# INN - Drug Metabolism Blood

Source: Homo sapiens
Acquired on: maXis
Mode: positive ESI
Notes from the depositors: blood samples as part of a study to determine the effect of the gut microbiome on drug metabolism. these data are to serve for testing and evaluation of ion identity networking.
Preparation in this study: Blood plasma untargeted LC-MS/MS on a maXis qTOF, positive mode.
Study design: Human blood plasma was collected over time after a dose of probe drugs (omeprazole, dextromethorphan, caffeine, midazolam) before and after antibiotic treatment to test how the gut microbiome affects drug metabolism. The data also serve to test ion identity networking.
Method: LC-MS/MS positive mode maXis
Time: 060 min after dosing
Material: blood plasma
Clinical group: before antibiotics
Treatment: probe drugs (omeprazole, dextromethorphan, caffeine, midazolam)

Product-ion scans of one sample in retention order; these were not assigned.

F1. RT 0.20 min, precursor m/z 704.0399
214.915 7
220.935 4
250.941 3
350.897 4
362.883 4
474.832 6
476.862 5
588.809 3
602.025 4
604.777 4
606.825 4
644.011 100
645.018 18
646.022 4

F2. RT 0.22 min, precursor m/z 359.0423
96.918 4
98.919 4
146.020 4
199.990 4
204.022 5
255.030 7
269.047 23
270.050 5
271.070 4
301.035 8
301.930 3
313.027 3
315.051 8
359.042 100

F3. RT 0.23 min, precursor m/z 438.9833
80.948 4
164.933 4
198.862 5
207.020 5
254.829 5
255.029 4
256.819 7
322.792 4
381.017 17
382.013 6
390.982 6
396.987 5
403.007 100
404.006 14

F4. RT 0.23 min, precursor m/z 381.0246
80.948 32
82.943 6
138.905 8
164.929 10
196.867 7
199.992 8
203.052 100
204.058 13
206.891 14
254.820 9
256.824 7
283.024 6
337.033 6
381.025 48

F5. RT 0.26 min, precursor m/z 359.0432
132.006 2
199.988 3
204.024 8
226.002 2
241.024 1
255.033 6
257.048 3
269.049 22
270.052 3
283.029 2
287.062 2
301.038 11
315.055 3
359.042 100

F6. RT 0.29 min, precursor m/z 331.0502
88.075 5
154.052 6
163.052 5
163.854 4
190.037 4
203.051 23
225.067 4
243.065 14
269.039 6
279.074 4
287.055 32
288.054 5
305.068 15
331.051 100

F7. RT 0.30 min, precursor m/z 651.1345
169.059 2
185.033 3
203.053 5
269.046 3
315.079 100
316.078 12
337.054 2
359.043 86
360.045 10
361.044 4
381.023 3
403.010 9
576.886 2
651.137 35

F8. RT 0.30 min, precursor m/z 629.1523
315.079 13
337.060 100
338.062 12
339.064 3
629.156 8

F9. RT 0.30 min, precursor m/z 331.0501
86.973 9
150.975 9
157.015 8
160.054 8
181.063 12
199.076 12
207.039 11
225.054 27
243.065 23
261.071 9
285.050 8
287.054 26
305.068 44
331.054 100

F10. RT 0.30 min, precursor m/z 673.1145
203.053 5
219.025 5
315.079 39
337.060 47
338.058 10
339.071 4
381.024 19
382.029 6
403.015 4
418.980 8
454.959 13
456.949 4
460.970 5
673.120 100

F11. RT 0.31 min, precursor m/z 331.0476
109.988 6
169.065 10
181.065 13
194.919 6
199.076 14
225.050 13
243.065 23
261.079 13
262.081 6
269.047 8
287.055 39
305.066 33
306.079 6
331.051 100

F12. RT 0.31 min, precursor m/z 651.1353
199.987 3
203.052 4
269.046 3
315.079 100
316.085 8
317.087 4
353.031 3
359.042 87
360.039 8
361.043 4
403.013 5
457.018 2
564.527 2
651.132 32

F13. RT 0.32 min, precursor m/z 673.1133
203.052 9
279.060 9
315.081 95
316.081 12
317.089 12
337.061 100
338.062 13
359.044 13
381.027 83
382.033 15
418.980 22
456.944 8
489.019 8
673.118 84

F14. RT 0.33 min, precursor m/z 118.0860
76.736 8
118.087 100

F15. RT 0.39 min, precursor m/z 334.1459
191.078 44
201.004 47
201.054 40
203.072 39
204.022 54
204.065 100
221.064 39
221.082 40
233.046 43
235.067 79
261.027 39
264.921 51
278.041 58
306.051 40

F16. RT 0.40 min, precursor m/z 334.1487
132.106 36
140.983 38
184.978 34
191.071 35
203.051 100
204.033 44
204.058 50
213.046 49
217.048 34
240.986 41
247.066 36
270.991 33
289.978 43
326.875 39

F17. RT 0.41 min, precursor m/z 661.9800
162.927 10
220.030 9
311.912 9
311.996 8
315.030 8
315.077 31
353.031 22
375.026 10
403.012 16
518.100 10
528.037 16
584.069 11
622.032 54
659.986 100

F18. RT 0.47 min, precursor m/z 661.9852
176.063 7
265.944 7
269.995 9
311.684 13
315.094 12
375.002 9
507.008 9
544.007 7
584.057 7
598.172 10
612.953 7
622.035 31
659.990 100
661.980 8

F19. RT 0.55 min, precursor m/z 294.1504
114.055 4
132.065 47
160.060 100
161.063 15
162.062 3
247.093 7

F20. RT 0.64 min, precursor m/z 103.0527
75.140 5
84.046 13
97.028 10
103.054 100

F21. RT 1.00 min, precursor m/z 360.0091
158.963 100
163.037 55
175.040 48
226.952 69
288.933 40
294.965 41
296.969 41
300.931 40
301.968 42
312.978 47
315.059 46
320.087 44
327.891 42
330.659 45

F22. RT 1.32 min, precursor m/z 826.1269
107.969 8
188.070 23
205.096 18
207.099 9
323.142 8
520.007 7
536.956 9
540.013 13
601.095 14
622.029 100
623.036 42
643.967 7
644.010 13
712.700 10

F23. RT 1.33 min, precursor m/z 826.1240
188.068 26
205.097 44
206.103 8
288.979 6
621.964 10
622.027 100
623.022 37
624.034 11
644.012 27
670.843 5
671.321 7
687.222 7
704.790 5
804.642 6

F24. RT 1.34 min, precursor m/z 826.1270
188.031 5
188.071 13
205.095 12
209.083 6
249.061 8
372.862 5
415.965 4
529.065 4
539.985 5
622.029 100
623.040 14
644.025 5
693.980 5
714.750 5

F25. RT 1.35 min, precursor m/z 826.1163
146.065 3
188.071 20
205.094 24
249.069 4
423.051 4
540.004 3
558.020 3
622.030 100
623.023 11
624.036 12
644.021 10
680.901 3
712.980 4
720.472 3

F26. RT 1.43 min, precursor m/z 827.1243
146.058 4
171.175 5
188.069 19
205.096 25
206.097 11
540.006 5
622.030 100
623.034 27
624.030 4
625.038 8
644.037 6
702.771 4
733.021 4
761.152 4

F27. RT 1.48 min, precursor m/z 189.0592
97.990 5
115.049 6
118.065 7
122.049 6
140.015 6
142.061 9
143.072 6
144.080 34
146.060 100
146.961 6
147.063 22
160.071 5
170.057 10

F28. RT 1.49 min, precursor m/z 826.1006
175.035 6
188.068 19
189.076 5
205.068 7
205.096 38
291.934 7
458.928 5
559.037 5
608.796 5
621.678 6
622.029 100
623.034 23
705.961 5
714.809 6

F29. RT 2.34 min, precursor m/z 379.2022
116.071 100
120.081 23
143.082 12
203.102 37
209.140 14
299.150 14
310.982 16
321.667 13
328.666 13
332.152 24
343.230 15
376.431 13
377.127 13
377.316 18

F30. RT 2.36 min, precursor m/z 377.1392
84.080 13
116.066 12
128.068 9
149.047 8
214.908 10
227.101 11
228.946 11
274.902 8
302.143 12
319.124 10
334.105 8
341.416 13
356.361 16
377.141 100
